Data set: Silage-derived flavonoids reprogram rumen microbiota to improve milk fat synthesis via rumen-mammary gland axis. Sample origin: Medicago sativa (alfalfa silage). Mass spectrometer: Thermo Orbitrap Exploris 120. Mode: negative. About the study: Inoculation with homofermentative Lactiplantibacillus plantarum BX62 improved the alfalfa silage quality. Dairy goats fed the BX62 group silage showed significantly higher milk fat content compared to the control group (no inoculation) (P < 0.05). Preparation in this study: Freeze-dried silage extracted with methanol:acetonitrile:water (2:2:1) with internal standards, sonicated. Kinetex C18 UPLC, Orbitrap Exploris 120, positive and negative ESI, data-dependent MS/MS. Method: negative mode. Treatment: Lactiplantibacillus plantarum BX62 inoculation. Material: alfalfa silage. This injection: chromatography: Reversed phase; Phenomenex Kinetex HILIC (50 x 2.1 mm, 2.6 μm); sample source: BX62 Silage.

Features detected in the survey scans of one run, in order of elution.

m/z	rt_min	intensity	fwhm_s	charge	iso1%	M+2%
282.1547	0.39	5.1e6	2	1	13	-
244.0581	0.39	4.2e6	1	-	-	-
157.0360	0.39	4.0e6	3	-	-	-
119.0344	0.39	3.5e6	4	-	-	-
211.0814	0.39	3.0e6	3	-	-	-
271.1026	0.39	2.7e6	2	-	-	-
257.1497	0.39	2.2e6	1	-	-	-
294.1180	0.39	1.5e6	2	-	-	-
301.1128	0.39	1.4e6	3	-	-	-
328.1236	0.39	1.3e6	2	-	-	-
444.0749	0.39	1.3e6	1	-	-	-
311.1810	0.39	1.3e6	2	-	-	-
449.0691	0.39	1.3e6	2	-	-	-
266.1236	0.39	1.2e6	1	-	-	-
215.0038	0.39	1.2e6	2	-	-	-
303.0710	0.40	6.5e6	4	1	13	22
129.0188	0.40	5.5e6	3	-	-	-
318.1031	0.40	4.6e6	1	-	-	-
316.0876	0.40	4.6e6	2	1	23	-
175.0604	0.40	3.5e6	3	-	-	-
200.0667	0.40	3.3e6	3	-	-	-
322.1130	0.40	3.3e6	3	-	-	-
149.0510	0.40	3.2e6	4	-	-	-
178.0632	0.40	2.9e6	3	-	-	-
255.1075	0.40	2.4e6	2	-	-	-
310.1131	0.40	2.4e6	2	-	-	-
332.0651	0.40	2.2e6	1	-	-	-
256.0217	0.40	2.1e6	2	-	-	-
320.0827	0.40	1.8e6	2	-	-	-
419.0435	0.40	1.4e6	3	-	-	-
264.1077	0.40	1.4e6	2	-	-	-
347.1294	0.40	1.2e6	2	-	-	-
262.0921	0.40	1.1e6	2	-	-	-
215.1136	0.40	1.0e6	3	-	-	-
256.1291	0.40	9.8e5	3	-	-	-
173.0924	0.41	4.9e6	3	-	-	-
206.0484	0.41	3.8e6	3	-	-	-
334.0807	0.41	3.7e6	2	-	-	-
292.1026	0.41	3.6e6	3	-	-	-
163.0605	0.41	3.5e6	5	-	-	-
217.1185	0.41	3.3e6	3	-	-	-
148.0432	0.41	3.1e6	4	-	-	-
329.1078	0.41	3.0e6	3	-	-	-
231.0976	0.41	2.0e6	5	-	-	-
177.0396	0.41	2.0e6	4	-	-	-
415.1439	0.41	1.9e6	3	-	-	-
336.0602	0.41	1.8e6	2	-	-	-
351.0763	0.41	1.8e6	2	-	-	-
203.1027	0.41	1.8e6	3	-	-	-
265.0921	0.41	1.7e6	3	-	-	-
225.0970	0.41	1.7e6	3	-	-	-
313.1129	0.41	1.6e6	2	-	-	-
330.0672	0.41	1.3e6	2	-	-	-
203.0665	0.41	1.3e6	3	-	-	-
343.1232	0.41	1.3e6	3	-	-	-
185.0560	0.41	1.2e6	2	-	-	-
342.1215	0.41	1.2e6	2	-	-	-
355.1229	0.41	1.2e6	2	-	-	-
333.0779	0.41	1.2e6	1	-	-	-
226.0824	0.41	1.2e6	3	-	-	-
335.1082	0.41	1.1e6	1	-	-	-
184.0608	0.41	1.1e6	2	-	-	-
325.1129	0.41	1.1e6	3	-	-	-
158.0452	0.41	1.0e6	3	-	-	-
371.1177	0.41	1.0e6	2	-	-	-
215.1028	0.41	6.9e6	3	1	13	-
243.0612	0.41	5.4e6	3	-	-	-
236.0588	0.41	4.0e6	3	-	-	-
297.0816	0.41	3.8e6	2	-	-	-
367.0539	0.41	3.7e6	2	-	-	-
252.9787	0.41	2.8e6	2	-	-	-
401.1284	0.41	2.1e6	2	-	-	-
323.0773	0.41	2.0e6	3	-	-	-
142.9979	0.41	1.9e6	2	-	-	-
346.0440	0.41	1.8e6	1	-	-	-
183.0057	0.41	1.7e6	2	-	-	-
332.1187	0.41	1.7e6	2	-	-	-
435.0201	0.41	1.7e6	1	-	-	-
349.0552	0.41	1.7e6	2	-	-	-
229.0818	0.41	1.5e6	3	-	-	-
253.1293	0.41	1.3e6	8	-	-	-
366.0523	0.41	1.3e6	1	-	-	-
181.0169	0.41	1.2e6	3	-	-	-
244.1291	0.41	1.2e6	3	-	-	-
350.0748	0.41	1.2e6	1	-	-	-
337.0933	0.41	1.1e6	2	-	-	-
291.0881	0.42	7.0e6	3	1	10	-
251.0762	0.42	5.5e6	3	-	-	-
73.0290	0.42	4.2e6	1	-	-	-
359.1182	0.42	3.6e6	4	-	-	-
149.0371	0.42	3.3e6	6	-	-	-
71.0135	0.42	3.0e6	11	-	-	-
365.0877	0.42	2.9e6	3	-	-	-
267.1451	0.42	2.8e6	8	1	19	-
231.9666	0.42	2.8e6	3	-	-	-
327.0918	0.42	2.5e6	3	-	-	-
257.0768	0.42	2.5e6	4	-	-	-
224.0780	0.42	2.4e6	2	-	-	-
231.1340	0.42	2.0e6	4	-	-	-
235.0813	0.42	1.8e6	5	-	-	-
199.0715	0.42	1.7e6	3	-	-	-
398.0754	0.42	1.5e6	1	-	-	-
290.0920	0.42	1.3e6	3	-	-	-
308.0534	0.42	1.3e6	2	-	-	-
216.9926	0.42	1.3e6	3	-	-	-
389.1289	0.42	1.2e6	5	-	-	-
436.1384	0.42	1.2e6	6	-	-	-
217.0821	0.42	1.2e6	3	-	-	-
263.0569	0.42	1.1e6	2	-	-	-
254.9756	0.42	1.1e6	2	-	-	-
174.0764	0.42	7.6e6	4	1	8	-
348.0960	0.42	3.2e6	3	-	-	-
180.0589	0.42	1.7e6	4	-	-	-
215.1392	0.42	1.4e6	2	-	-	-
204.0867	0.42	1.1e6	4	-	-	-
211.1078	0.42	1.0e6	3	-	-	-
441.1232	0.42	9.7e5	1	-	-	-
305.1163	0.43	7.4e6	6	-	-	-
301.0777	0.43	6.3e6	3	1	10	-
245.1132	0.43	6.0e6	6	-	-	-
259.1288	0.43	4.5e6	5	1	12	-
218.0661	0.43	4.0e6	4	-	-	-
190.0712	0.43	2.9e6	3	-	-	-
150.0418	0.43	2.2e6	3	-	-	-
244.9970	0.43	2.1e6	2	-	-	-
229.0193	0.43	1.5e6	4	-	-	-
204.0504	0.43	1.4e6	5	-	-	-
130.0504	0.44	7.2e6	3	-	-	-
142.0503	0.44	5.5e6	4	1	12	-
335.0282	0.44	2.9e6	2	-	-	-
249.0969	0.44	2.6e6	3	-	-	-
198.0399	0.44	1.2e6	4	-	-	-
305.0268	0.44	3.1e6	5	1	12	-
363.0226	0.44	2.7e6	2	1	23	-
188.0556	0.44	2.1e6	6	-	-	-
323.0969	0.44	1.9e6	4	-	-	-
269.0517	0.44	1.7e6	2	-	-	-
343.0871	0.44	1.3e6	4	-	-	-
174.0401	0.44	1.2e6	11	-	-	-
234.0973	0.44	1.1e6	3	-	-	-
157.0136	0.44	1.0e6	3	-	-	-
175.0240	0.45	8.0e6	4	1	10	-
391.0179	0.45	3.4e6	2	1	18	-
173.0084	0.45	2.3e6	8	-	-	-
311.0971	0.45	2.2e6	3	-	-	-
276.1077	0.45	2.2e6	3	-	-	-
257.0144	0.45	1.4e6	2	-	-	-
272.9918	0.45	1.2e6	3	-	-	-
265.0555	0.45	9.8e5	4	-	-	-
147.0657	0.45	5.6e6	8	1	11	-
182.0451	0.45	3.2e6	7	-	-	-
262.1285	0.45	2.8e6	8	1	13	-
288.0114	0.45	1.4e6	3	-	-	-
439.1077	0.45	1.3e6	3	-	-	-
205.0344	0.45	1.1e6	10	-	-	-
249.0602	0.45	9.8e5	3	-	-	-
367.1229	0.46	4.9e6	3	1	13	-
320.1339	0.46	3.5e6	4	-	-	-
181.0974	0.46	1.5e6	4	-	-	-
188.0919	0.46	1.3e6	3	-	-	-
274.0920	0.47	5.7e6	3	1	13	-
104.0065	0.47	2.4e6	13	-	-	-
157.0499	0.47	1.3e6	3	-	-	-
312.1552	0.47	1.1e6	3	-	-	-
205.0708	0.47	9.7e5	4	-	-	-
291.1074	0.47	5.1e6	3	1	13	-
340.1498	0.47	2.5e6	3	-	-	-
145.0499	0.47	1.1e6	3	-	-	-
340.1861	0.48	1.9e6	3	-	-	-
167.0109	0.48	1.5e6	7	-	-	-
229.1547	0.48	1.4e6	4	-	-	-
396.1252	0.48	1.4e6	3	-	-	-
180.0658	0.49	6.5e6	9	-	-	-
223.0450	0.49	2.0e6	7	-	-	-
303.9878	0.49	1.1e6	7	-	-	-
324.1650	0.49	3.5e6	8	1	13	-
89.0317	0.49	2.1e6	2	-	-	-
149.0528	0.49	1.5e6	5	-	-	-
243.9671	0.49	1.1e6	9	-	-	-
348.0963	0.49	1.1e6	3	-	-	-
278.0860	0.49	9.9e5	5	-	-	-
307.0337	0.50	2.1e6	3	-	-	-
224.0780	0.50	1.6e6	3	-	-	-
389.1547	0.50	1.4e6	6	-	-	-
112.9853	0.50	1.3e6	7	-	-	-
170.0231	0.50	1.4e6	3	-	-	-
215.0553	0.50	1.0e6	4	-	-	-
284.0979	0.50	9.6e5	3	-	-	-
159.0656	0.51	2.3e6	10	-	-	-
198.0764	0.51	1.4e6	4	-	-	-
271.0576	0.51	1.1e6	7	-	-	-
156.0659	0.52	4.9e6	8	1	8	-
310.1760	0.52	2.7e6	3	-	-	-
382.0805	0.52	1.5e6	4	-	-	-
254.0953	0.54	2.2e6	49	-	-	-
410.0756	0.55	1.1e6	6	1	24	-
342.1293	0.55	9.6e5	6	-	-	-
447.1129	0.55	9.5e5	8	1	27	-
323.1334	0.56	9.5e5	5	-	-	-
189.0762	0.58	1.1e6	6	-	-	-
289.0531	0.58	1.4e6	9	-	-	-
213.0760	0.59	4.2e6	6	1	10	-
257.0269	0.59	2.4e6	4	-	-	-
117.0145	0.59	2.2e6	4	-	-	-
128.0712	0.60	1.1e6	39	-	-	-
336.1288	0.61	1.5e6	3	-	-	-
336.0560	0.61	1.2e6	2	-	-	-
358.1494	0.62	7.0e6	3	1	22	-
340.1863	0.62	6.3e6	2	1	18	-
147.0446	0.62	5.8e6	2	1	11	-
322.1398	0.62	5.4e6	3	1	19	-
367.1231	0.62	5.3e6	2	-	-	-
219.0766	0.62	5.3e6	3	1	14	-
291.1075	0.62	5.3e6	2	1	13	11
274.0922	0.62	4.9e6	2	1	12	-
312.1553	0.62	4.9e6	2	-	-	-
340.1499	0.62	4.8e6	2	-	-	-
214.0713	0.62	4.4e6	3	-	-	-
312.1079	0.62	4.3e6	2	-	-	-
268.1292	0.62	3.7e6	2	-	-	-
186.0400	0.62	3.1e6	16	-	-	-
298.1396	0.62	2.9e6	2	-	-	-
427.2547	0.62	2.8e6	2	-	-	-
432.2334	0.62	2.6e6	2	-	-	-
181.0975	0.62	2.5e6	2	-	-	-
215.0553	0.62	2.3e6	2	-	-	-
236.0956	0.62	2.3e6	2	-	-	-
197.0447	0.62	2.1e6	2	-	-	-
120.0120	0.62	2.0e6	3	-	-	-
202.0713	0.62	2.0e6	5	-	-	-
455.0950	0.62	1.9e6	2	-	-	-
211.0716	0.62	1.9e6	2	-	-	-
368.0821	0.62	1.8e6	2	-	-	-
145.0500	0.62	1.7e6	2	-	-	-
340.1240	0.62	1.7e6	2	-	-	-
326.1232	0.62	1.6e6	2	-	-	-
368.1551	0.62	1.6e6	3	-	-	-
250.0572	0.62	1.6e6	4	-	-	-
196.0608	0.62	1.4e6	2	-	-	-
286.1760	0.62	1.4e6	2	-	-	-
532.1750	0.62	1.3e6	2	-	-	-
284.1605	0.62	1.3e6	3	-	-	-
293.1497	0.62	1.2e6	3	-	-	-
432.1612	0.62	1.2e6	2	-	-	-
342.1657	0.62	1.2e6	2	-	-	-
330.2021	0.62	1.2e6	2	-	-	-
443.1025	0.62	1.1e6	3	-	-	-
165.0548	0.62	1.1e6	4	-	-	-
365.0875	0.62	1.1e6	3	-	-	-
165.0681	0.62	1.1e6	3	-	-	-
235.0812	0.62	1.1e6	3	-	-	-
271.0818	0.62	9.8e5	3	-	-	-
345.1651	0.62	9.7e5	2	-	-	-
359.1232	0.62	9.6e5	3	-	-	-
365.1811	0.62	9.5e5	2	-	-	-
229.1548	0.62	7.2e6	2	1	13	-
356.1449	0.62	4.0e6	2	1	16	-
217.0610	0.62	3.3e6	3	-	-	-
396.1254	0.62	3.0e6	2	-	-	-
320.1341	0.62	2.5e6	3	-	-	-
284.1241	0.62	2.4e6	2	-	-	-
230.0119	0.62	2.1e6	3	-	-	-
351.1308	0.62	2.1e6	3	-	-	-
519.1815	0.62	2.1e6	2	1	27	-
328.1502	0.62	2.0e6	3	-	-	-
316.1501	0.62	1.9e6	4	-	-	-
433.1812	0.62	1.9e6	2	-	-	-
353.0861	0.62	1.8e6	4	-	-	-
349.0928	0.62	1.8e6	3	-	-	-
371.0967	0.62	1.7e6	8	-	-	-
187.0604	0.62	1.6e6	8	-	-	-
254.0792	0.62	1.4e6	4	-	-	-
169.0134	0.62	1.4e6	2	-	-	-
142.9979	0.62	1.4e6	4	-	-	-
133.0137	0.62	1.4e6	16	-	-	-
115.0397	0.62	1.3e6	13	-	-	-
584.1967	0.62	1.3e6	2	-	-	-
257.1133	0.62	1.2e6	2	-	-	-
188.0920	0.62	1.2e6	4	-	-	-
359.0607	0.62	1.2e6	5	-	-	-
280.1182	0.62	1.1e6	3	-	-	-
233.0657	0.62	1.1e6	3	-	-	-
265.1185	0.62	1.1e6	5	-	-	-
449.2016	0.62	1.1e6	2	-	-	-
288.1553	0.62	1.0e6	2	-	-	-
244.0817	0.62	1.0e6	13	-	-	-
314.1344	0.62	1.0e6	2	-	-	-
326.1346	0.62	9.7e5	2	-	-	-
355.1609	0.62	9.7e5	2	-	-	-
406.1347	0.62	9.6e5	2	-	-	-
193.0537	0.62	9.6e5	6	-	-	-
156.0660	0.63	5.2e6	3	-	-	-
395.0276	0.63	4.8e6	6	1	14	-
235.0715	0.63	4.1e6	3	-	-	-
277.0819	0.63	4.0e6	6	-	-	-
727.1918	0.63	3.8e6	4	1	32	-
266.1025	0.63	1.7e6	3	-	-	-
144.0661	0.63	1.5e6	6	-	-	-
143.0344	0.63	1.1e6	16	-	-	-
333.1188	0.63	9.9e5	3	-	-	-
221.0923	0.63	9.8e5	3	-	-	-
296.1129	0.64	5.5e6	3	1	14	-
206.0850	0.64	4.4e6	3	-	-	-
369.1028	0.64	1.2e6	4	-	-	-
219.0502	0.64	1.1e6	7	-	-	-
381.1397	0.64	1.1e6	5	-	-	-
273.1081	0.64	1.0e6	6	-	-	-
203.0553	0.64	9.8e5	3	-	-	-
354.1180	0.64	2.4e6	5	1	17	-
198.0764	0.64	2.2e6	3	-	-	-
143.0708	0.64	2.2e6	4	-	-	-
436.1744	0.64	1.4e6	4	-	-	-
229.1072	0.65	2.9e6	4	1	14	-
276.0840	0.65	1.1e6	9	-	-	-
214.1078	0.65	1.1e6	3	-	-	-
299.1349	0.65	9.7e5	8	-	-	-
176.0380	0.66	5.7e6	3	-	-	-
197.0101	0.66	1.3e6	6	-	-	-
158.0817	0.66	5.1e6	4	-	-	-
409.1342	0.66	1.2e6	4	-	-	-
189.0397	0.66	1.1e6	5	-	-	-
353.0978	0.67	3.8e6	4	1	17	-
183.1131	0.67	1.2e6	4	-	-	-
190.0023	0.67	1.2e6	6	-	-	-
389.1550	0.67	1.1e6	3	-	-	-
278.1057	0.68	3.7e6	6	-	-	-
285.0608	0.68	1.6e6	4	-	-	-
322.0953	0.68	1.1e6	7	-	-	-
221.1022	0.68	2.7e6	4	1	10	-
343.0690	0.68	2.3e6	4	-	-	-
341.0863	0.68	1.8e6	10	1	15	-
386.9988	0.68	1.6e6	5	-	-	-
313.0556	0.68	1.6e6	29	-	-	-
151.0606	0.68	1.1e6	131	-	-	-
434.1292	0.68	1.1e6	3	-	-	-
321.0715	0.70	2.9e6	4	-	-	-
302.1347	0.70	3.6e6	5	1	10	-
259.0746	0.70	1.4e6	3	1	16	-
330.1659	0.70	1.2e6	4	-	-	-
237.0796	0.70	1.2e6	6	-	-	-
89.0204	0.71	2.4e6	8	-	-	-
175.0969	0.71	1.1e6	5	-	-	-
291.0977	0.73	7.2e6	4	1	15	-
149.0273	0.73	2.4e6	12	-	-	-
385.0763	0.74	9.6e5	8	1	20	-
287.0662	0.75	3.7e6	4	1	14	-
220.0643	0.75	1.9e6	3	-	-	-
279.0836	0.75	1.5e6	5	-	-	-
261.0065	0.75	1.4e6	5	-	-	-
379.0327	0.75	9.6e5	5	-	-	-
324.1917	0.76	5.9e6	22	1	16	-
89.0211	0.76	2.1e6	4	-	-	-
201.0372	0.76	1.8e6	11	-	-	-
359.0608	0.76	1.2e6	5	1	18	-
188.0921	0.78	7.1e6	4	1	10	-
175.0605	0.78	2.4e6	13	1	9	-
222.0763	0.79	3.5e6	5	1	16	-
158.0816	0.80	6.8e6	7	1	7	-
253.0345	0.80	1.6e6	41	-	-	-
305.1595	0.80	1.0e6	24	-	-	-
184.0608	0.80	2.8e6	10	-	-	-
229.0705	0.81	1.2e6	7	-	-	-
163.0393	0.81	1.1e6	6	-	-	-
353.0863	0.82	3.9e6	7	1	20	-
379.1126	0.82	2.6e6	5	1	23	-
252.0868	0.82	1.4e6	7	-	-	-
307.0559	0.82	1.1e6	9	-	-	-
355.0657	0.83	4.0e6	11	1	17	14
248.0589	0.83	3.8e6	4	1	12	-
230.0484	0.83	2.3e6	4	1	10	-
195.0655	0.83	1.6e6	14	1	13	-
97.0291	0.83	1.3e6	10	-	-	-
265.0319	0.83	1.1e6	6	-	-	-
152.0109	0.84	7.2e6	25	1	9	-
109.0291	0.84	2.5e6	5	-	-	-
151.0031	0.84	2.5e6	25	1	9	25
374.1705	0.84	2.0e6	10	1	23	-
107.0134	0.84	1.8e6	7	-	-	-
329.0267	0.84	1.1e6	3	-	-	-
108.0211	0.84	1.1e6	5	-	-	-
79.0186	0.85	1.5e6	8	-	-	-
125.0239	0.85	1.4e6	29	-	-	-
379.0899	0.85	1.4e6	16	-	-	-
238.0691	0.86	1.4e6	6	-	-	-
328.1502	0.86	1.1e6	5	-	-	-
225.0761	0.87	1.2e6	6	-	-	-
261.0870	0.87	7.7e6	6	1	14	-
727.1916	0.87	1.7e6	8	1	34	-
217.1073	0.87	1.6e6	37	-	-	-
303.1185	0.87	1.2e6	5	-	-	-
259.1289	0.89	3.4e6	7	-	-	-
403.1705	0.90	1.6e6	11	-	-	-
280.0816	0.91	3.7e6	6	-	-	-
262.0710	0.91	1.0e6	6	1	27	-
203.0719	0.92	1.4e6	14	-	-	-
357.0846	0.95	2.9e6	15	1	19	-
445.1267	0.96	2.9e6	12	-	-	-
453.2104	0.96	2.0e6	14	1	23	-
169.0135	0.97	4.2e6	14	1	10	-
204.0793	0.97	1.8e6	13	-	-	-
